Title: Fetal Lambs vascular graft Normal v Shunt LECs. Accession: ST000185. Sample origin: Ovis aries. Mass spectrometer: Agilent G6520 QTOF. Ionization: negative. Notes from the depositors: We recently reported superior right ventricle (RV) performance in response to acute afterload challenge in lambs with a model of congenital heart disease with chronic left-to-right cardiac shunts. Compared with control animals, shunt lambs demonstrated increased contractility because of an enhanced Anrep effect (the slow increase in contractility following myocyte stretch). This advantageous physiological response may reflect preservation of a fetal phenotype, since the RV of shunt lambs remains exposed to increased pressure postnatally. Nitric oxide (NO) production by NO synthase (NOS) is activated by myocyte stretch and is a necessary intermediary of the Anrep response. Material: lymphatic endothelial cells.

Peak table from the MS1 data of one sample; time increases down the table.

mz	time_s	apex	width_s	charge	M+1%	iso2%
370.831	1062	2.5e3	27	-	-	-
566.785	1062	1.9e3	49	-	-	-
470.800	1062	1.7e3	35	-	-	-
508.759	1062	1.5e3	26	-	-	-
274.839	1062	1.4e3	13	-	-	-
588.752	1063	3.6e3	55	-	-	-
700.717	1064	4.9e3	46	-	-	-
412.866	1064	4.2e3	10	-	-	-
292.919	1064	1.9e3	32	-	-	-
858.636	1064	1.8e3	54	-	-	-
692.722	1064	1.7e3	32	-	-	-
604.740	1064	1.6e3	44	-	-	-
350.825	1065	3.4e3	66	-	-	-
312.864	1065	2.6e3	49	-	-	-
572.765	1066	2.9e3	60	-	-	-
640.702	1067	2.9e3	39	-	-	-
252.903	1067	2.3e3	28	-	-	-
550.789	1068	2.1e3	27	-	-	-
454.823	1069	1.5e3	10	-	-	-
179.013	1071	2.2e3	13	-	-	-
822.658	1071	1.8e3	49	-	-	-
628.729	1071	1.6e3	34	-	-	-
414.837	1073	2.8e3	18	-	-	-
610.733	1073	1.9e3	21	-	-	-
626.710	1073	1.8e3	5	-	-	-
216.998	1074	4.0e3	7	-	-	-
436.833	1074	2.1e3	44	-	-	-
670.740	1074	2.1e3	31	-	-	-
274.833	1074	1.8e3	9	-	-	-
296.981	1075	2.4e3	11	-	-	-
866.004	1075	1.5e3	46	-	-	-
77.040	1078	2.6e3	9	-	-	-
354.848	1078	2.0e3	4	-	-	-
248.972	1079	4.9e3	24	-	-	-
256.894	1080	2.3e3	39	-	-	-
633.125	1080	1.8e3	9	-	-	-
305.069	1080	1.7e3	7	2	26	-
649.098	1080	1.6e3	9	-	-	-
289.068	1080	1.3e3	5	-	-	-
412.813	1081	2.3e3	30	-	-	-
276.872	1081	1.5e3	19	-	-	-
179.017	1082	2.3e3	10	-	-	-
430.936	1082	1.8e3	8	-	-	-
452.913	1082	1.3e3	9	-	-	-
348.932	1083	4.8e3	9	-	-	-
169.003	1083	3.0e3	9	-	-	-
446.907	1083	2.5e3	10	-	-	-
468.892	1083	2.0e3	8	-	-	-
364.906	1083	1.6e3	10	-	-	-
326.952	1083	1.6e3	9	-	-	-
316.996	1083	1.5e3	10	-	-	-
235.000	1084	4.7e3	10	-	-	-
332.959	1084	3.5e3	9	-	-	-
87.009	1084	3.3e3	9	-	-	-
405.026	1084	3.2e3	7	1	16	-
85.030	1084	2.3e3	10	-	-	-
116.071	1084	2.2e3	82	-	-	-
421.000	1084	1.9e3	8	-	-	-
386.883	1084	1.9e3	9	-	-	-
370.916	1084	1.9e3	10	-	-	-
134.036	1084	1.7e3	11	-	-	-
411.052	1084	1.6e3	5	-	-	-
442.977	1084	1.4e3	6	-	-	-
173.008	1085	5.1e3	11	-	-	-
147.029	1085	3.2e3	11	-	-	-
427.012	1085	1.8e3	8	-	-	-
250.957	1086	3.1e3	9	-	-	-
354.943	1086	2.0e3	9	-	-	-
207.064	1086	1.9e3	8	-	-	-
408.865	1086	1.7e3	10	-	-	-
484.864	1086	1.6e3	12	-	-	-
219.019	1086	1.4e3	7	-	-	-
256.886	1087	2.5e3	7	-	-	-
252.904	1087	2.1e3	11	-	-	-
266.929	1087	1.9e3	13	-	-	-
299.082	1089	1.7e3	10	1	28	-
232.907	1089	1.6e3	6	-	-	-
154.940	1090	3.1e3	10	-	-	-
260.887	1090	1.9e3	9	-	-	-
158.943	1090	1.4e3	25	-	-	-
178.974	1091	2.0e3	44	-	-	-
240.890	1091	1.8e3	47	-	-	-
255.091	1092	1.6e3	13	-	-	-
254.896	1093	2.3e3	7	-	-	-
180.931	1093	1.4e3	9	-	-	-
396.825	1093	1.4e3	10	-	-	-
400.791	1094	1.9e3	30	-	-	-
414.810	1094	1.9e3	16	-	-	-
262.876	1094	1.8e3	11	-	-	-
194.940	1094	1.3e3	17	-	-	-
196.905	1095	2.8e3	6	-	-	-
278.851	1097	2.1e3	39	-	-	-
176.982	1097	1.6e3	57	-	-	-
256.882	1098	2.4e3	14	-	-	-
236.868	1099	3.3e3	47	-	-	-
262.873	1099	1.9e3	53	-	-	-
416.808	1099	1.7e3	72	-	-	-
414.808	1100	2.0e3	68	-	-	-
318.843	1100	1.4e3	29	-	-	-
194.881	1101	1.5e3	12	-	-	-
